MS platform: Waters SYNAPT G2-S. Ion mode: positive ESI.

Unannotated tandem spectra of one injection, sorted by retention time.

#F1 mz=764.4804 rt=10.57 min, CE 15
# large (above 50% of base peak)
764.4796
# medium (15-50%)
753.6222
# small (below 15%)
393.9129, 430.2708, 679.4214, 691.8215, 693.0109, 718.0396, 732.4697, 741.1270, 741.4570, 750.4703, 753.0753, 753.2676, 753.3085, 753.4761, 762.8631, 762.9546

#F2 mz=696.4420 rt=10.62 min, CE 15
# large (above 50% of base peak)
538.1871, 621.3899, 625.3965, 671.4115, 672.2744, 680.5560, 686.5544, 687.4196, 687.5915, 688.7140, 689.6620, 689.7498, 693.4221, 696.4441
# medium (15-50%)
415.2697, 635.3617, 659.4008, 671.8503

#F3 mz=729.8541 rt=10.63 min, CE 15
# large (above 50% of base peak)
728.2954, 728.3401, 729.8644
# medium (15-50%)
460.4802, 505.3023, 613.6334, 618.1691, 630.5673, 648.0548, 651.1296, 658.1588, 684.2657, 691.8218, 693.9488, 714.8301, 717.1066, 718.0601, 721.6188

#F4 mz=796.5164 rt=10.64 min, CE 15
# large (above 50% of base peak)
796.5146
# medium (15-50%)
737.4487, 738.4518
# small (below 15%)
359.2045, 653.2550, 737.4301, 740.2557, 754.2860, 764.6759, 764.8908, 770.6628, 772.2156, 775.9984, 777.5058, 779.2837, 781.4833, 784.8170, 786.8488

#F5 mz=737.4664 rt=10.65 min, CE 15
# large (above 50% of base peak)
708.7382, 726.6176, 728.6262, 735.8696, 737.4625
# medium (15-50%)
460.0412, 669.5396, 680.9385, 695.4238, 696.3734, 714.8430, 719.4153, 726.2949, 726.6747, 728.4540, 728.8182, 732.0432, 735.7980

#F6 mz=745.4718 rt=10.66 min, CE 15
# large (above 50% of base peak)
745.4702
# medium (15-50%)
722.0185, 742.3617
# small (below 15%)
419.4521, 437.2808, 470.2771, 704.4332, 720.5694, 729.7154, 732.3404, 732.8430, 733.4689, 734.4727, 735.2335, 737.1789, 742.1191, 743.4733, 743.9608

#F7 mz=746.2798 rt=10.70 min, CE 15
# large (above 50% of base peak)
213.1090, 410.2548, 446.5428, 567.5134, 614.6310, 628.6429, 629.2462, 669.0244, 690.9355, 709.6054, 722.0297, 723.5957, 728.4464, 734.5787, 735.4644, 735.6664, 737.5980, 744.6864

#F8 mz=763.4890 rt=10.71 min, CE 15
# large (above 50% of base peak)
697.4382, 750.4507, 753.3102, 755.7828
# medium (15-50%)
238.1670, 364.2315, 409.2378, 513.6539, 532.3500, 535.8154, 543.3369, 571.8438, 595.5571, 698.1149, 738.6155, 745.0301, 752.9708, 754.3377

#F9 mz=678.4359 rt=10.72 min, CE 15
# large (above 50% of base peak)
436.5160, 486.5496, 500.5543, 569.5688, 580.1605, 583.2746, 591.6172, 601.3427, 616.0678, 625.3958, 655.1285, 655.1476, 665.4058, 667.9213, 668.0241, 669.8348, 673.3962, 676.8369

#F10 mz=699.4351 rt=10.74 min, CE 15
# large (above 50% of base peak)
642.6618, 665.9078, 682.5995, 699.4412
# medium (15-50%)
271.1483, 568.3365, 574.0214, 603.7775, 633.8831, 635.4032, 642.2095, 668.9113, 674.9280, 678.0787, 688.0692, 692.8565, 692.8708, 696.6057

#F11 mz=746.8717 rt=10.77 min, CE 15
# large (above 50% of base peak)
746.8660
# small (below 15%)
417.9096, 451.2821, 599.0475, 651.6606, 676.7102, 690.1737, 708.8343, 709.6517, 732.6546, 733.2293, 736.2993, 736.4608, 736.8925, 738.6151, 738.7112, 739.6545, 744.6315

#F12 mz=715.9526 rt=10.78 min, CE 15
# large (above 50% of base peak)
675.9175, 679.4321, 685.1324, 694.9434, 703.4376, 704.1015, 704.4530, 706.4528
# medium (15-50%)
513.7082, 616.8864, 626.7755, 688.4399, 689.9256, 699.4426, 702.1842, 702.4854, 704.0253, 704.7767
